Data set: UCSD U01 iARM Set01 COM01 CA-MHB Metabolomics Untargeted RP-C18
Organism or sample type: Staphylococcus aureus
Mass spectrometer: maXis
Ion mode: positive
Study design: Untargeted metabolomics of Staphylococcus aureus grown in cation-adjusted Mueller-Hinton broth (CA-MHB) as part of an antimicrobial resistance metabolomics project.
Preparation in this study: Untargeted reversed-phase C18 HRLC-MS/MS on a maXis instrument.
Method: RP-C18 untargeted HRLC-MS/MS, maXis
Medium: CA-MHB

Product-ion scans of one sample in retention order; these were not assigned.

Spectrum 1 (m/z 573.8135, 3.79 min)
70.072, 22.9
72.087, 16.6
116.075, 11.0
171.154, 42.3
172.154, 8.8
183.155, 5.9
195.115, 8.3
199.149, 21.4
217.134, 13.4
245.131, 7.7
425.216, 9.6
426.218, 44.1
426.721, 19.1
474.744, 100.0
475.249, 61.5
475.750, 19.0
476.252, 5.9
494.219, 5.5

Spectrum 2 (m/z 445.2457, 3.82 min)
70.072, 22.7
72.089, 7.2
120.084, 9.8
127.091, 11.9
136.080, 100.0
155.085, 28.1
217.136, 43.1
218.139, 8.7
229.157, 56.1
235.149, 21.9
245.130, 25.4
263.144, 9.8
286.177, 20.5
302.151, 7.5
383.233, 19.1
384.229, 7.6
399.207, 21.6
400.209, 7.7

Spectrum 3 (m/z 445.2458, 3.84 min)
70.071, 25.7
116.074, 7.2
120.084, 6.6
127.091, 11.7
136.079, 100.0
137.083, 13.9
155.086, 28.3
217.137, 42.2
229.158, 58.3
230.159, 7.7
235.149, 27.7
245.129, 26.3
263.138, 6.1
286.178, 19.4
302.154, 7.1
360.192, 5.8
383.233, 18.5
399.209, 9.6

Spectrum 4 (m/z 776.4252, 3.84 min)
229.157, 8.5
230.116, 19.4
245.114, 100.0
246.121, 14.7
296.198, 17.5
331.160, 12.1
342.183, 10.1
395.268, 10.7
455.265, 11.9
464.227, 11.9
464.718, 10.9
496.318, 9.3
583.324, 28.7
584.322, 16.6
626.356, 9.3
707.410, 9.5
725.417, 18.9
726.432, 8.5

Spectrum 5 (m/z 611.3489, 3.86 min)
70.072, 14.6
101.076, 7.5
148.064, 7.5
169.139, 18.8
197.132, 22.7
245.117, 100.0
246.121, 12.7
296.200, 25.6
297.205, 6.9
342.181, 17.6
355.164, 8.0
393.249, 6.7
395.270, 14.7
427.272, 6.7
455.265, 18.3
492.320, 10.5
583.321, 13.7
584.336, 7.3

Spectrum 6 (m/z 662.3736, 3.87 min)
70.071, 11.5
86.101, 7.8
120.083, 10.4
229.154, 12.5
244.127, 9.5
245.116, 100.0
246.118, 12.7
296.198, 7.1
297.188, 7.3
298.179, 13.4
342.185, 10.8
397.250, 12.5
427.269, 10.1
455.261, 9.8
496.314, 20.2
583.315, 16.7
584.325, 8.8
622.025, 7.8

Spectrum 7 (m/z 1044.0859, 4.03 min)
245.116, 100.0
246.118, 11.2
308.199, 4.3
342.182, 6.6
355.165, 3.8
356.145, 5.5
373.172, 8.1
455.268, 10.1
472.293, 6.6
583.323, 36.3
584.329, 9.4
585.330, 3.9
638.345, 7.3
827.428, 42.7
828.434, 15.6
829.430, 4.7
865.468, 4.4
1032.607, 8.8

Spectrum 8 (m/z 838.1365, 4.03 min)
148.062, 5.3
226.122, 8.6
245.116, 100.0
246.119, 10.1
340.162, 8.3
342.182, 8.7
355.165, 7.5
395.268, 6.5
427.272, 6.0
453.250, 11.4
455.268, 10.4
583.324, 28.2
584.334, 7.7
635.352, 6.0
638.352, 8.0
653.360, 9.9
827.424, 10.8
828.439, 7.3

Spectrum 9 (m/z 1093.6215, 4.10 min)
199.111, 8.0
227.105, 22.8
229.124, 4.9
247.132, 6.4
342.185, 10.2
344.183, 100.0
345.189, 19.2
455.214, 4.8
455.271, 8.0
472.240, 7.0
583.322, 25.5
584.327, 8.1
638.352, 7.5
865.485, 5.0
926.498, 33.5
927.505, 17.1
928.501, 6.8
1032.611, 7.3

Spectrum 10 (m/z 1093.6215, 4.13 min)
227.105, 21.0
229.121, 12.9
247.132, 9.8
344.113, 5.5
344.183, 100.0
345.185, 20.6
454.234, 8.4
455.263, 11.5
472.242, 5.7
472.294, 7.2
583.320, 25.4
584.327, 11.0
585.323, 6.9
638.343, 7.1
926.497, 49.9
927.494, 16.4
928.500, 8.2
1032.598, 13.0

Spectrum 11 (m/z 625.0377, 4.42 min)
477.990, 3.8
540.006, 10.5
558.016, 3.8
622.029, 100.0
623.032, 20.0

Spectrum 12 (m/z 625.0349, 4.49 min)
477.990, 4.0
540.007, 10.1
558.018, 3.6
622.029, 100.0
623.032, 18.6

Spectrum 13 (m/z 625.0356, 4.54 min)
477.990, 3.7
540.006, 10.5
558.017, 4.3
622.029, 100.0
623.032, 18.8

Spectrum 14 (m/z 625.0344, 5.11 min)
477.990, 4.2
540.007, 10.2
558.017, 3.8
622.030, 100.0
623.032, 18.4

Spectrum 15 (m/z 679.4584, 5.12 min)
678.439, 1.8
679.365, 2.4
679.463, 100.0

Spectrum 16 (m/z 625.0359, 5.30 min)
477.991, 3.9
540.006, 10.0
558.017, 3.5
622.029, 100.0
623.032, 18.6

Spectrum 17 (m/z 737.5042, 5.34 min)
737.502, 100.0

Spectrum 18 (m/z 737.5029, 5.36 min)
737.503, 100.0

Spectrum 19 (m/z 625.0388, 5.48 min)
477.991, 3.9
540.006, 11.1
558.016, 4.1
622.029, 100.0
623.032, 18.6

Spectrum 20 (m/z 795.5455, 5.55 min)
795.546, 100.0

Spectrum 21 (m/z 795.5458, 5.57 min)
795.544, 100.0

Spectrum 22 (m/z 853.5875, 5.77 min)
807.997, 2.6
853.588, 100.0

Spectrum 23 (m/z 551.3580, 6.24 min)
299.665, 2.0
551.358, 100.0

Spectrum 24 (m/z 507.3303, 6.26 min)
505.336, 4.1
507.331, 100.0

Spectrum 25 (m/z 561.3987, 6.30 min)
559.522, 4.6
561.399, 100.0

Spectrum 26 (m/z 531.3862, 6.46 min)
531.316, 4.7
531.389, 100.0

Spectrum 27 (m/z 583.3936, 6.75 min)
311.300, 2.9
313.202, 2.3
368.355, 11.6
369.362, 3.0
558.015, 4.2
583.396, 100.0

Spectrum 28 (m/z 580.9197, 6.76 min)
102.096, 20.0
175.135, 24.2
311.302, 34.0
368.354, 100.0
369.361, 32.7
389.256, 27.4

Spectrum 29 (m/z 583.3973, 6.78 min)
123.119, 7.2
311.297, 7.7
313.199, 4.2
368.357, 30.3
369.365, 10.6
558.018, 11.9
583.392, 100.0

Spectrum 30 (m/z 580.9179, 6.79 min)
123.122, 17.2
311.297, 23.4
368.355, 100.0

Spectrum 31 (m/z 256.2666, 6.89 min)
88.082, 10.0
102.097, 7.5
116.110, 2.3
130.128, 3.7
256.266, 100.0

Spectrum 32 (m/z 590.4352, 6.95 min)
87.049, 13.8
117.096, 32.2
233.184, 14.4
590.430, 100.0

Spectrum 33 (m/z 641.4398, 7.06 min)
117.096, 5.0
175.135, 6.6
233.181, 3.4
641.440, 100.0

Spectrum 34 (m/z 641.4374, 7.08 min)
81.037, 1.7
117.094, 3.4
175.139, 1.8
371.240, 1.5
641.438, 100.0

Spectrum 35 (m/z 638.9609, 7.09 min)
117.096, 100.0
175.134, 32.4
233.177, 38.1
389.254, 29.8

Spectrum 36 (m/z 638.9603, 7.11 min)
117.096, 100.0
175.138, 46.9
233.175, 37.6
311.298, 26.4
331.208, 26.4

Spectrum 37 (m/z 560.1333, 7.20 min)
150.051, 4.1
223.067, 11.6
224.067, 8.0
225.060, 19.0
226.069, 5.3
227.046, 7.4
228.042, 4.3
284.050, 4.6
287.007, 10.9
300.066, 9.2
301.066, 15.4
302.063, 6.6
303.058, 7.4
357.072, 22.0
358.073, 21.4
359.064, 9.3
373.098, 6.2
560.135, 100.0

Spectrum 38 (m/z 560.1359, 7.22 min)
223.066, 14.2
224.065, 9.8
225.058, 12.0
227.043, 12.9
287.014, 14.5
301.063, 34.4
356.069, 12.2
357.069, 17.6
358.071, 24.0
359.067, 10.6
560.137, 100.0

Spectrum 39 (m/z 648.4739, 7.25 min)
99.086, 29.3
108.089, 18.6
117.096, 100.0
118.101, 19.6
147.119, 30.6
157.127, 19.4
175.139, 71.1
233.177, 34.8
291.114, 21.9
347.177, 76.1
403.244, 26.4
441.235, 17.3
441.294, 89.2
442.290, 38.2
591.393, 20.5

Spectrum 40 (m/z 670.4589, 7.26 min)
117.095, 3.5
175.137, 1.8
255.160, 1.0
291.218, 1.1
311.296, 1.1
313.195, 0.9
667.436, 1.4
667.787, 2.0
668.124, 1.2
670.459, 100.0

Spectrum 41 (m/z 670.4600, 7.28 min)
81.035, 1.0
117.096, 3.5
175.138, 3.7
313.198, 1.6
355.072, 1.2
447.297, 1.2
667.453, 2.9
668.460, 1.3
670.460, 100.0

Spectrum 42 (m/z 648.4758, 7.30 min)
87.050, 20.2
115.080, 15.1
117.095, 66.6
147.121, 39.8
175.138, 78.1
189.166, 24.7
233.178, 23.8
235.055, 11.4
291.113, 28.4
347.181, 98.3
348.181, 17.7
403.243, 14.6
441.293, 100.0
442.300, 14.7
591.402, 18.5

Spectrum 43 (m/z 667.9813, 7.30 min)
117.095, 100.0
175.137, 71.4
233.179, 53.0
389.252, 28.2
429.284, 24.1
487.329, 28.2
496.280, 29.5

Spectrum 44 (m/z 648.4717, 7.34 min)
108.089, 26.2
115.081, 19.8
117.094, 32.7
147.120, 28.0
175.137, 31.5
291.116, 27.4
347.180, 100.0
348.187, 15.3
385.233, 22.6
403.244, 20.2
441.293, 78.5
442.295, 31.1
591.398, 24.6

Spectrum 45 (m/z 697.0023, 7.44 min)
117.095, 93.8
118.101, 15.8
157.104, 28.1
175.137, 100.0
186.127, 26.0
233.178, 85.2
255.163, 22.6
291.222, 27.9
313.203, 30.7
371.243, 15.8

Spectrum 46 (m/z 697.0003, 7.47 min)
81.036, 25.7
117.097, 100.0
175.135, 73.9
186.126, 24.5
215.146, 15.7
233.182, 46.2
244.171, 16.5
389.249, 19.7
447.300, 18.2
679.456, 17.2

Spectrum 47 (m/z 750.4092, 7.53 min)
709.381, 100.0
710.383, 42.0
711.382, 62.9
712.381, 19.3
713.399, 6.6

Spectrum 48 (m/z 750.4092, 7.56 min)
140.072, 3.6
709.273, 5.5
709.382, 100.0
710.383, 46.7
711.380, 56.4
712.384, 21.5
750.407, 3.3

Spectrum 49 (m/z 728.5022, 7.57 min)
117.096, 8.4
175.137, 6.2
186.127, 4.2
215.150, 2.4
233.178, 2.4
291.216, 2.0
389.248, 2.2
487.329, 1.5
685.438, 4.5
686.437, 3.3
728.503, 100.0

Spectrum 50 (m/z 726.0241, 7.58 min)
99.086, 19.5
117.097, 100.0
175.136, 81.8
215.152, 14.6
233.178, 51.4
234.185, 16.6
291.216, 18.8
447.299, 16.4
685.437, 58.7
686.441, 14.7

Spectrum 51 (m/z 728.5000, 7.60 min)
117.094, 4.7
157.109, 1.5
175.138, 4.1
186.128, 1.8
233.175, 2.6
291.221, 1.6
313.206, 0.7
371.239, 1.0
429.286, 0.7
545.364, 0.7
685.438, 2.8
686.449, 1.2
728.502, 100.0

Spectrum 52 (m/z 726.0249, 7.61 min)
81.036, 14.3
87.050, 11.9
99.085, 15.0
115.079, 15.7
117.095, 100.0
157.107, 12.2
175.138, 60.1
186.128, 27.4
233.177, 35.0
291.219, 18.9
313.200, 10.4
331.216, 10.0
389.255, 21.3
447.297, 12.4
487.325, 12.5
603.405, 10.9
685.436, 38.9
686.451, 11.5

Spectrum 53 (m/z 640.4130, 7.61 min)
87.050, 21.0
177.096, 7.4
283.267, 7.7
617.404, 7.4
617.916, 5.0
640.413, 100.0

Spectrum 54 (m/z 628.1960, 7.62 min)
223.067, 66.8
224.069, 11.3
225.046, 26.8
267.002, 7.7
281.053, 10.9
285.013, 31.9
299.064, 53.7
300.066, 13.1
301.063, 8.3
355.072, 100.0
356.073, 37.2
357.070, 20.3
359.031, 26.2
360.032, 9.3
371.104, 25.2
372.103, 7.7
373.091, 7.1
429.092, 11.9

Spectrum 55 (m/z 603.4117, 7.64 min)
157.124, 4.0
603.412, 100.0

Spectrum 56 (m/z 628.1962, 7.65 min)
73.053, 9.1
167.059, 9.3
223.067, 59.9
224.068, 10.7
225.046, 24.3
281.054, 10.5
285.012, 35.9
286.013, 9.5
297.085, 8.8
299.065, 51.3
300.065, 12.8
355.072, 100.0
356.073, 37.4
357.071, 20.4
359.031, 23.9
360.031, 8.9
371.104, 22.8
372.104, 8.7

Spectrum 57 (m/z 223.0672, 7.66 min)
73.053, 8.0
117.985, 7.5
132.963, 7.7
151.027, 8.8
169.039, 10.3
189.022, 6.4
191.007, 49.1
207.034, 46.9
208.037, 17.4
209.016, 100.0
210.016, 12.8
211.012, 17.8

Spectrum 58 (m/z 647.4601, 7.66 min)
133.104, 1.2
147.120, 4.9
175.136, 0.7
189.170, 1.4
291.117, 3.5
347.179, 13.0
348.184, 3.1
385.229, 2.6
403.242, 2.9
441.294, 12.5
442.295, 4.1
443.308, 1.2
459.301, 1.1
479.277, 0.8
591.398, 3.0
592.394, 1.4
647.461, 100.0

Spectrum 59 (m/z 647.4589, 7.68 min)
117.096, 0.7
147.122, 5.5
189.167, 1.9
235.053, 1.0
291.117, 3.3
292.125, 0.7
347.181, 11.3
348.183, 3.3
385.234, 1.6
386.233, 1.1
403.241, 2.3
423.208, 0.9
441.295, 12.1
442.297, 3.5
443.306, 1.0
591.396, 2.8
592.397, 1.3
647.460, 100.0

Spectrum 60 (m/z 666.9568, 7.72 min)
87.050, 100.0
117.095, 26.4
203.131, 31.8
495.257, 38.9
551.329, 21.2
646.432, 41.8
